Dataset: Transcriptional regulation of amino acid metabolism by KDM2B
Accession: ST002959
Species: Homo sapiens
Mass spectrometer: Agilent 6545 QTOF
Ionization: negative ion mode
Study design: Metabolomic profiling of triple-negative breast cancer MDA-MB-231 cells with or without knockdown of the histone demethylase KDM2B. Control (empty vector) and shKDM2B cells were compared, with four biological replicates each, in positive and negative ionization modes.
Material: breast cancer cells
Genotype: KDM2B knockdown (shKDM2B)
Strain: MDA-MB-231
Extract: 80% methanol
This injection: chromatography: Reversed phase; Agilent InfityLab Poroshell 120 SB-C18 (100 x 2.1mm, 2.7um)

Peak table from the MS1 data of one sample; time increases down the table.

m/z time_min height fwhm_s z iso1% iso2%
605.004 14.69 9.8e4 82 - - -
440.998 14.69 9.1e4 44 - - -
471.008 14.69 8.1e4 16 - - -
430.995 14.69 6.3e4 3 - - -
385.011 14.69 5.6e4 4 - - -
396.991 14.69 5.4e4 20 - - -
537.119 14.69 4.6e4 7 1 47 -
651.029 14.70 1.1e5 76 - - -
509.005 14.70 8.3e4 18 - - -
435.007 14.70 7.0e4 34 - - -
609.019 14.70 5.8e4 8 - - -
423.240 14.70 5.1e4 3 - - -
397.109 14.72 1.4e5 5 1 27 -
665.044 14.72 9.5e4 65 - - -
647.056 14.72 9.0e4 12 - - -
353.136 14.72 6.9e4 4 - - -
635.014 14.72 6.3e4 104 - - -
625.010 14.72 4.8e4 9 - - -
287.223 14.73 1.4e5 12 1 21 -
535.002 14.74 9.4e4 41 - - -
162.981 14.74 6.8e4 3 - - -
497.024 14.75 8.5e4 9 - - -
241.181 14.75 8.3e4 6 - - -
631.022 14.75 7.3e4 58 - - -
457.010 14.75 6.6e4 37 - - -
620.024 14.75 4.3e4 38 - - -
617.026 14.76 7.0e4 76 - - -
543.008 14.76 6.9e4 11 - - -
725.044 14.76 5.2e4 13 - - -
577.012 14.76 9.1e4 29 - - -
475.001 14.76 7.1e4 17 - - -
549.120 14.76 5.2e4 4 - - -
591.028 14.77 6.8e4 16 - - -
419.014 14.77 5.8e4 7 - - -
663.029 14.77 5.4e4 59 - - -
148.027 14.78 1.1e5 310 - - -
679.022 14.78 7.6e4 11 1 27 -
595.042 14.78 7.2e4 16 - - -
464.999 14.78 6.6e4 3 - - -
615.048 14.79 1.0e5 18 - - -
599.016 14.79 9.4e4 74 - - -
416.998 14.79 8.1e4 44 - - -
430.994 14.79 6.9e4 7 - - -
287.072 14.79 6.3e4 3 - - -
411.008 14.79 6.1e4 25 - - -
729.018 14.79 5.8e4 16 - - -
415.002 14.79 5.3e4 7 - - -
609.038 14.79 5.3e4 3 - - -
283.192 14.81 2.1e5 6 1 16 -
533.006 14.81 9.7e4 27 - - -
329.197 14.81 9.1e4 5 - - -
639.030 14.81 4.9e4 3 - - -
269.006 14.81 4.6e4 32 - - -
357.229 14.82 2.5e5 9 1 26 -
543.027 14.82 6.1e4 4 - - -
341.179 14.84 2.0e5 9 1 24 -
647.014 14.84 8.3e4 3 - - -
201.149 14.84 7.2e4 6 - - -
478.996 14.84 4.9e4 5 - - -
128.996 14.84 4.5e4 5 - - -
163.039 14.85 7.1e4 11 - - -
711.028 14.86 7.4e4 49 - - -
679.059 14.86 6.6e4 7 - - -
377.004 14.86 4.7e4 14 - - -
501.037 14.87 7.9e4 12 - - -
511.021 14.87 7.3e4 6 - - -
499.003 14.87 7.0e4 41 - - -
647.055 14.87 6.9e4 4 - - -
334.996 14.87 6.1e4 13 - - -
279.158 14.87 4.6e4 5 - - -
545.023 14.88 7.5e4 11 - - -
523.103 14.89 9.0e4 5 1 32 -
539.098 14.89 7.4e4 10 - - -
511.141 14.89 7.1e4 6 1 32 -
434.989 14.89 6.8e4 15 - - -
627.049 14.89 5.3e4 7 - - -
595.042 14.91 6.0e4 17 1 25 -
250.057 14.93 1.7e5 201 - - -
565.012 14.93 9.4e4 12 - - -
561.036 14.93 7.6e4 4 - - -
543.026 14.93 6.9e4 5 - - -
162.981 14.93 6.5e4 6 - - -
497.024 14.93 6.5e4 7 - - -
192.928 14.93 5.9e4 59 - - -
280.049 14.94 1.7e5 329 - - -
300.262 14.94 1.7e5 29 - - -
609.019 14.94 5.9e4 41 - - -
659.015 14.94 4.3e4 15 - - -
393.098 14.94 1.9e5 5 1 30 -
333.077 14.94 1.6e5 6 - - -
669.016 14.94 9.6e4 59 - - -
531.009 14.94 8.5e4 10 - - -
497.006 14.94 6.7e4 27 - - -
415.080 14.94 6.4e4 3 - - -
557.005 14.94 6.4e4 8 - - -
459.009 14.94 5.6e4 11 - - -
315.255 14.94 5.0e4 7 - - -
645.018 14.94 4.8e4 4 - - -
625.010 14.96 5.3e4 7 - - -
511.001 14.96 7.4e4 26 - - -
